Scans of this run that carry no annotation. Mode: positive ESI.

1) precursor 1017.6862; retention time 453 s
strong (>30%): 496.252 522.270
medium (5-30%): 478.256 504.260 510.258 536.300 625.334 679.283
weak (<5%): 520.285 521.284 958.521

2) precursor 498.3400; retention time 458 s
strong (>30%): 104.107 184.073 185.077 186.078 498.346
medium (5-30%): 105.110 480.336
weak (<5%): 106.111 315.280

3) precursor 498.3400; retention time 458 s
strong (>30%): 479.371 480.333
medium (5-30%): 104.087 184.041 185.036 186.050 478.370
weak (<5%): 105.075

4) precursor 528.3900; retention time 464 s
strong (>30%): 104.107 184.073 528.396
medium (5-30%): 469.291 510.383
weak (<5%): 258.110 345.328

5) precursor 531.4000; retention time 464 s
strong (>30%): 104.107 184.073 185.077
medium (5-30%): 105.110 186.078 513.396 531.406
weak (<5%): 125.000 348.341

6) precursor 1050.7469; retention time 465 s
strong (>30%): 104.107 184.074 522.357 529.400
medium (5-30%): 504.346 511.390
weak (<5%): 125.000 258.111

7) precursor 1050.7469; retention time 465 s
strong (>30%): 522.263 529.309
medium (5-30%): 504.283 511.306 528.482 536.262 543.329 625.359 632.404

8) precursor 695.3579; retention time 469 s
strong (>30%): 183.949 677.528
medium (5-30%): 184.997 405.464 544.332 552.452 581.200 591.320 606.132 627.753 635.422 637.475 663.466 676.362 678.516
weak (<5%): 433.710 491.372 516.512 525.299 621.513 647.356 672.932

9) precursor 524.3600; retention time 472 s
strong (>30%): 506.347
medium (5-30%): 184.036 185.033 186.051 469.099 505.371
weak (<5%): 504.371

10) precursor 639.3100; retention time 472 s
strong (>30%): 583.249
medium (5-30%): 394.090 395.092 526.185 527.187 582.247 639.313
weak (<5%): 337.024 338.027 339.028 393.087

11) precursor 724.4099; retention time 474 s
strong (>30%): 316.088 363.686 500.292 604.793 619.317 637.295 638.328 643.563 665.327 690.500 706.434 707.451
medium (5-30%): 295.059 544.115 545.288 624.476 630.286 647.488 659.295 666.651 692.549 696.172

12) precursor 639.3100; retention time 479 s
strong (>30%): 583.249
medium (5-30%): 394.090 395.092 526.184 527.187 582.246 639.313
weak (<5%): 337.024 338.027 339.029 393.087 471.122

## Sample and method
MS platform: LTQ Velos ETD
Run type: pooled QC
Method: LC-MS/MS lipidomics, positive mode
Title: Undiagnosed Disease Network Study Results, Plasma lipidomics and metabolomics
